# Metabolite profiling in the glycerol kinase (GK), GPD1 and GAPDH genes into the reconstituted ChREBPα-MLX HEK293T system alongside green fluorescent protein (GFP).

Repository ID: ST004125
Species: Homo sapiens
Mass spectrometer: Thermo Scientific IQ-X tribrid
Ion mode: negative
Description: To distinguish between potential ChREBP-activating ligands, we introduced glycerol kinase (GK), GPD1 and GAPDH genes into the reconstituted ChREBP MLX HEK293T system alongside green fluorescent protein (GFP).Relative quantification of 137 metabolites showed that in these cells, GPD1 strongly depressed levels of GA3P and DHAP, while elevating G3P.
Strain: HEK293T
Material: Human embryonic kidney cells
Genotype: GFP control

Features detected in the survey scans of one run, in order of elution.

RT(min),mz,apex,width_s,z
8.15,380.976,1.5e4,6,-
8.15,196.038,1.3e4,8,-
8.17,468.129,1.3e5,8,1
8.17,253.050,9.9e4,8,1
8.17,327.029,7.3e4,8,-
8.17,302.056,6.0e4,6,-
8.17,133.014,5.4e4,8,-
8.17,495.042,2.4e4,6,-
8.20,174.088,1.9e5,6,1
8.20,131.083,1.5e5,6,1
8.20,317.028,9.2e4,6,-
8.20,229.012,5.1e4,8,-
8.22,341.004,1.6e5,8,1
8.22,259.022,1.5e5,8,-
8.22,194.997,7.2e4,9,1
8.22,171.041,6.4e4,8,-
8.22,203.067,6.0e4,9,1
8.22,401.015,5.1e4,9,1
8.22,185.057,3.5e4,9,-
8.22,274.104,3.4e4,8,-
8.22,558.064,3.4e4,8,-
8.22,493.026,3.2e4,6,-
8.22,145.021,2.9e4,6,-
8.22,360.016,2.9e4,11,-
8.22,101.027,2.7e4,9,-
8.25,315.012,1.9e5,8,1
8.25,331.043,1.9e4,6,-
8.25,352.057,1.8e4,6,-
8.25,476.074,1.5e4,6,-
8.25,423.030,1.4e4,11,-
8.25,429.020,1.3e4,6,-
8.28,508.986,7.5e4,6,-
8.28,380.945,7.5e4,6,-
8.28,398.955,6.9e4,8,-
8.28,268.916,6.5e4,8,-
8.28,366.000,1.8e4,6,-
8.30,112.986,2.1e5,14,-
8.30,98.967,1.5e5,10,-
8.30,80.965,9.8e4,10,-
8.30,789.139,7.4e4,8,1
8.30,96.009,7.0e4,12,-
8.30,200.986,6.3e4,8,-
8.30,116.960,5.9e4,21,-
8.30,265.148,4.6e4,12,-
8.30,75.009,4.0e4,10,-
8.30,91.029,3.6e4,12,-
8.30,246.968,3.4e4,8,-
8.30,776.071,3.3e4,6,-
8.30,135.045,2.8e4,20,-
8.30,174.947,2.7e4,8,-
8.30,93.035,2.6e4,10,-
8.30,97.041,2.5e4,10,-
8.30,435.146,2.4e4,8,-
8.30,84.009,2.3e4,10,-
8.30,71.014,2.2e4,10,-
8.30,402.994,2.2e4,9,-
8.30,87.045,2.1e4,10,-
8.30,95.025,2.1e4,12,-
8.30,228.957,2.1e4,8,-
8.30,72.009,1.9e4,9,-
8.30,116.900,1.4e4,26,-
8.30,166.975,1.4e4,7,-
8.33,111.020,2.0e5,7,1
8.33,628.055,1.4e5,6,1
8.33,380.026,1.4e5,7,-
8.33,644.029,1.1e5,7,1
8.33,494.046,9.7e4,7,1
8.33,248.957,9.5e4,7,-
8.33,151.518,9.5e4,9,-
8.33,632.070,8.4e4,9,1
8.33,151.522,7.4e4,7,-
8.33,313.044,7.2e4,7,-
8.33,126.905,5.9e4,15,-
8.33,255.233,5.8e4,20,1
8.33,282.038,5.8e4,7,-
8.33,85.004,5.4e4,10,-
8.33,300.049,5.3e4,7,-
8.33,710.047,5.1e4,9,1
8.33,82.030,4.4e4,12,-
8.33,334.125,4.3e4,7,-
8.33,563.068,4.2e4,6,-
8.33,855.064,3.9e4,7,-
8.33,684.051,3.7e4,6,1
8.33,487.099,3.6e4,6,-
8.33,614.059,3.6e4,9,1
8.33,124.040,3.2e4,12,-
8.33,270.812,3.1e4,17,-
8.33,86.025,2.8e4,10,-
8.33,101.061,2.8e4,6,-
8.33,109.041,2.8e4,17,-
8.33,182.997,2.8e4,12,-
8.33,106.041,2.7e4,14,-
8.33,91.040,2.7e4,10,-
8.33,236.077,2.5e4,6,-
8.33,201.017,2.3e4,7,-
8.33,151.768,1.8e4,7,-
8.33,428.026,1.8e4,6,-
8.33,94.030,1.8e4,14,-
8.33,160.949,1.8e4,14,-
8.33,75.633,1.7e4,7,-
8.33,406.375,1.7e4,7,-
8.33,145.051,1.6e4,7,-
8.33,123.056,1.6e4,10,-
8.33,83.025,1.5e4,14,-
8.33,75.634,1.5e4,7,-
8.33,83.014,1.5e4,10,-
8.33,602.145,1.5e4,6,-
8.33,100.004,1.4e4,12,-
8.33,631.073,1.4e4,10,-
8.33,336.510,1.4e4,6,-
8.35,232.010,1.8e5,7,-
8.35,124.007,8.9e4,7,-
8.35,839.091,5.3e4,6,-
8.35,393.094,4.6e4,9,-
8.35,100.986,2.6e4,7,-
8.35,591.061,2.4e4,7,-
8.35,382.042,1.6e4,7,-
8.37,247.984,7.9e4,10,-
8.37,211.025,7.3e4,9,-
8.37,80.963,6.1e4,7,-
8.37,403.053,5.5e4,6,-
8.37,102.970,4.7e4,9,-
8.37,96.966,4.7e4,10,-
8.37,604.130,4.3e4,9,-
8.37,443.046,4.1e4,6,-
8.37,271.984,2.8e4,6,-
8.37,459.020,2.5e4,6,-
8.37,200.947,2.4e4,6,-
8.37,233.078,2.4e4,10,-
8.37,610.066,2.3e4,9,2
8.37,670.055,2.2e4,6,-
8.37,815.165,2.2e4,7,-
8.37,654.081,2.2e4,7,-
8.37,288.006,2.1e4,10,-
8.37,103.999,2.1e4,9,-
8.37,130.999,2.0e4,9,-
8.37,517.112,1.7e4,10,-
8.37,238.023,1.4e4,4,-
8.40,843.135,1.9e5,6,1
8.40,501.030,1.2e5,7,-
8.40,614.089,2.3e4,6,-
8.40,193.015,1.7e4,7,-
8.40,189.040,1.5e4,9,-
8.40,327.950,1.3e4,7,-
8.42,210.008,6.6e4,11,-
8.42,484.073,4.1e4,8,-
8.45,260.089,4.4e4,14,1
8.45,519.041,3.5e4,6,-
8.45,440.047,1.7e4,6,-
8.48,164.986,8.4e4,6,-
8.48,308.005,6.3e4,8,-
8.48,399.009,5.0e4,5,-
8.48,275.125,4.9e4,8,-
8.48,196.895,3.7e4,6,-
8.48,322.044,2.7e4,9,-
8.48,148.991,2.3e4,6,-
8.48,280.103,2.2e4,6,-
8.48,163.025,2.2e4,11,-
8.48,298.069,1.6e4,8,-
8.48,138.980,1.4e4,8,-
8.48,290.088,1.3e4,8,-
8.50,326.989,1.0e5,6,-
8.50,405.982,4.5e4,8,-
8.50,219.062,3.0e4,9,-
8.50,371.015,2.2e4,6,-
8.53,314.905,1.3e5,8,-
8.53,412.882,8.1e4,5,-
8.53,254.913,8.0e4,9,-
8.53,216.928,7.0e4,9,-
8.53,280.035,4.3e4,9,-
8.53,198.918,4.3e4,6,-
8.53,497.101,3.4e4,8,-
8.53,118.952,3.3e4,6,-
8.53,236.903,3.1e4,11,-
8.53,399.046,2.9e4,8,-
8.53,268.983,2.2e4,20,-
8.53,214.892,1.4e4,15,-
8.55,512.822,1.3e5,8,1
8.55,414.846,1.1e5,8,1
8.55,174.947,9.1e4,15,-
8.55,398.886,8.0e4,8,-
8.55,330.879,8.0e4,11,-
8.55,428.856,6.5e4,9,-
8.55,334.879,5.4e4,11,-
8.55,390.900,5.2e4,9,-
8.55,232.902,4.9e4,15,-
8.55,467.091,3.4e4,6,-
8.55,220.884,3.2e4,6,-
8.55,475.989,2.9e4,8,-
8.55,140.917,2.6e4,9,-
8.55,496.863,2.5e4,8,-
8.55,610.799,2.1e4,6,-
8.55,526.832,1.8e4,8,-
8.55,397.889,1.8e4,11,-
8.55,404.053,1.6e4,8,-
8.55,284.022,1.6e4,12,-
8.55,187.001,1.5e4,12,-
8.55,378.012,1.4e4,8,-
8.58,158.925,9.1e4,11,-
8.58,133.007,7.3e4,9,-
